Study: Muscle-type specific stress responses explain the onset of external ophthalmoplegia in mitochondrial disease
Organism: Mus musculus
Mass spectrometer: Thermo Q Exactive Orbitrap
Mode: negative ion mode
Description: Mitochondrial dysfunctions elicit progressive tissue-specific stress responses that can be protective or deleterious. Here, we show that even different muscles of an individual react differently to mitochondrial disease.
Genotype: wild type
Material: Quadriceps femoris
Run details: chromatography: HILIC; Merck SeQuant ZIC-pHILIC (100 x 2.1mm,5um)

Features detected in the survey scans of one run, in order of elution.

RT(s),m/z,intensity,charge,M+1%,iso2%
655,606.074,7.3e5,-,-,-
655,96.970,6.2e5,-,-,-
655,211.001,4.0e5,-,-,-
655,163.061,2.0e5,-,-,-
657,61.006,8.2e6,-,-,-
657,341.109,4.3e6,-,-,-
657,313.044,1.6e6,-,-,-
657,571.129,4.5e5,-,-,-
658,281.088,6.7e5,-,-,-
658,113.025,2.6e5,-,-,-
658,210.029,2.2e5,-,-,-
659,179.056,1.6e6,-,-,-
659,134.047,3.3e5,-,-,-
660,221.067,1.2e6,-,-,-
660,342.113,9.4e5,-,-,-
661,61.005,7.5e6,-,-,-
661,263.077,4.4e5,-,-,-
664,73.030,5.6e5,-,-,-
664,228.028,5.1e5,-,-,-
664,59.985,3.9e5,-,-,-
664,89.002,3.2e5,-,-,-
664,115.040,2.2e5,-,-,-
665,117.020,5.1e6,-,-,-
665,129.019,1.8e6,-,-,-
665,78.958,6.9e5,-,-,-
666,426.022,1.6e6,-,-,-
666,689.160,1.0e6,-,-,-
667,85.030,2.7e5,-,-,-
668,61.005,4.0e6,-,-,-
669,173.518,7.1e6,2,19,-
669,347.023,1.1e6,-,-,-
669,347.214,6.3e5,-,-,-
669,86.762,4.3e5,-,-,-
671,96.970,1.7e6,-,-,-
671,211.001,6.1e5,-,-,-
671,133.014,5.5e5,-,-,-
671,77.346,3.9e5,-,-,-
671,774.073,3.3e5,-,-,-
672,577.060,7.5e6,1,17,5
672,267.073,4.1e6,1,12,-
672,78.959,2.2e6,-,-,-
672,77.235,2.0e6,-,-,-
672,135.031,1.6e6,-,-,-
672,77.233,8.4e5,-,-,-
672,138.980,5.2e5,-,-,-
672,695.591,4.5e5,-,-,-
673,459.031,2.5e6,-,-,-
673,59.025,5.7e5,-,-,-
674,61.005,1.5e6,-,-,-
674,230.015,8.1e5,-,-,-
674,488.059,7.4e5,-,-,-
674,229.006,3.6e5,-,-,-
675,177.041,3.7e5,-,-,-
675,231.016,3.2e5,-,-,-
676,91.668,2.3e5,-,-,-
678,140.012,1.8e6,-,-,-
678,209.030,5.7e5,-,-,-
678,89.047,3.3e5,-,-,-
679,143.108,1.9e5,-,-,-
680,96.970,3.9e6,-,-,-
680,145.014,2.4e6,-,-,-
680,322.045,1.1e6,-,-,-
680,117.020,3.0e5,-,-,-
681,60.988,2.0e6,-,-,-
682,103.004,2.2e6,-,-,-
682,503.162,1.8e6,1,25,-
683,445.017,3.9e6,1,14,-
683,59.014,2.9e6,-,-,-
683,326.989,2.7e6,-,-,-
685,60.995,4.5e6,-,-,-
685,542.993,1.0e6,-,-,-
685,341.109,3.4e5,-,-,-
685,89.002,2.6e5,-,-,-
687,96.973,1.0e6,-,-,-
687,640.973,5.1e5,-,-,-
688,133.014,2.3e6,-,-,-
688,699.119,8.4e5,-,-,-
688,684.835,6.0e5,-,-,-
688,174.947,3.8e5,-,-,-
688,161.046,2.9e5,-,-,-
689,601.139,1.5e6,-,-,-
689,294.928,1.0e6,-,-,-
689,75.009,4.1e5,-,-,-
689,140.917,4.0e5,-,-,-
689,254.913,3.5e5,-,-,-
690,98.974,1.3e6,-,-,-
690,194.937,7.6e5,-,-,-
692,488.877,3.5e6,-,-,-
692,60.010,5.9e5,-,-,-
692,187.001,5.2e5,-,-,-
692,178.940,5.2e5,-,-,-
692,256.236,4.3e5,-,-,-
692,392.905,4.0e5,-,-,-
693,196.951,2.1e6,-,-,-
693,586.855,1.9e6,-,-,-
693,89.002,3.4e5,-,-,-
693,103.041,3.2e5,-,-,-
694,96.945,9.3e5,-,-,-
694,61.057,3.9e5,-,-,-
695,115.004,3.1e6,-,-,-
695,61.005,2.4e6,-,-,-
695,61.998,1.3e6,-,-,-
695,230.991,9.9e5,-,-,-
695,195.020,3.1e5,-,-,-
696,96.967,1.3e6,-,-,-
696,158.925,9.7e5,-,-,-
696,194.875,3.7e5,-,-,-
698,60.988,1.9e6,-,-,-
699,168.991,1.9e6,-,-,-
699,71.014,1.0e6,-,-,-
699,96.975,8.0e5,-,-,-
700,115.004,4.7e6,-,-,-
700,96.974,8.8e5,-,-,-
700,266.968,4.7e5,-,-,-
704,179.056,3.5e6,-,-,-
704,96.996,7.0e5,-,-,-
705,512.823,5.2e5,-,-,-
705,91.029,4.4e5,-,-,-
706,96.973,8.2e5,-,-,-
707,565.049,4.2e5,-,-,-
708,60.980,5.2e6,-,-,-
708,60.942,9.0e5,-,-,-
708,60.021,3.9e5,-,-,-
710,135.030,9.4e5,-,-,-
711,207.015,6.1e5,-,-,-
713,91.668,1.9e5,-,-,-
714,460.028,1.3e6,-,-,-
715,362.051,5.8e6,1,9,-
715,180.522,1.0e6,-,-,-
717,101.061,3.8e5,-,-,-
718,174.947,2.7e5,-,-,-
719,84.009,2.1e6,-,-,-
719,203.104,4.4e5,-,-,-
723,103.015,3.1e5,-,-,-
725,259.022,7.4e5,-,-,-
726,303.084,2.3e6,1,14,-
726,285.073,4.7e5,-,-,-
727,154.062,8.9e5,-,-,-
729,401.061,1.0e6,-,-,-
729,151.038,4.2e5,-,-,-
729,60.021,3.7e5,-,-,-
729,394.985,2.9e5,-,-,-
730,166.054,3.4e5,-,-,-
730,390.979,2.7e5,-,-,-
731,611.146,5.0e5,-,-,-
735,59.985,5.0e5,-,-,-
735,62.013,4.5e5,-,-,-
736,101.025,3.2e5,-,-,-
738,60.998,1.8e6,-,-,-
742,103.041,3.1e5,-,-,-
742,256.237,2.7e5,-,-,-
743,103.015,2.8e5,-,-,-
744,209.030,1.0e6,-,-,-
744,157.123,3.9e5,-,-,-
748,59.025,2.8e5,-,-,-
750,121.041,5.0e5,-,-,-
750,60.955,4.9e5,-,-,-
751,60.981,2.7e6,-,-,-
751,61.012,5.6e5,-,-,-
751,61.056,4.5e5,-,-,-
755,61.006,7.9e6,-,-,-
755,247.057,3.2e5,-,-,-
756,60.998,2.1e6,-,-,-
756,165.040,5.6e5,-,-,-
757,112.052,1.4e6,-,-,-
759,88.988,1.2e6,-,-,-
762,143.108,3.3e5,-,-,-
763,59.014,2.8e6,-,-,-
763,101.061,2.4e5,-,-,-
764,60.988,1.7e6,-,-,-
765,194.937,9.5e5,-,-,-
765,59.985,3.8e5,-,-,-
765,138.971,3.8e5,-,-,-
767,196.923,7.3e5,-,-,-
768,61.006,7.5e6,-,-,-
768,173.009,4.8e6,1,11,-
768,98.956,3.9e5,-,-,-
769,129.019,1.5e6,-,-,-
769,85.030,6.2e5,-,-,-
769,80.965,4.9e5,-,-,-
770,59.997,3.9e5,-,-,-
773,111.009,1.9e5,-,-,-
774,90.028,1.8e6,-,-,-
776,60.981,6.2e6,-,-,-
777,103.041,3.4e5,-,-,-
779,74.994,3.0e5,-,-,-
781,91.022,4.9e5,-,-,-
782,194.947,1.5e6,-,-,-
785,96.970,7.5e6,-,-,-
786,59.997,4.5e5,-,-,-
786,114.056,3.3e5,-,-,-
787,75.009,4.5e5,-,-,-
788,165.041,2.9e5,-,-,-
789,192.023,4.9e5,-,-,-
791,292.923,7.6e5,-,-,-
792,101.061,2.2e5,-,-,-
799,191.020,5.8e6,-,-,-
799,60.981,5.8e6,-,-,-
807,101.025,3.4e5,-,-,-
808,103.015,3.7e5,-,-,-
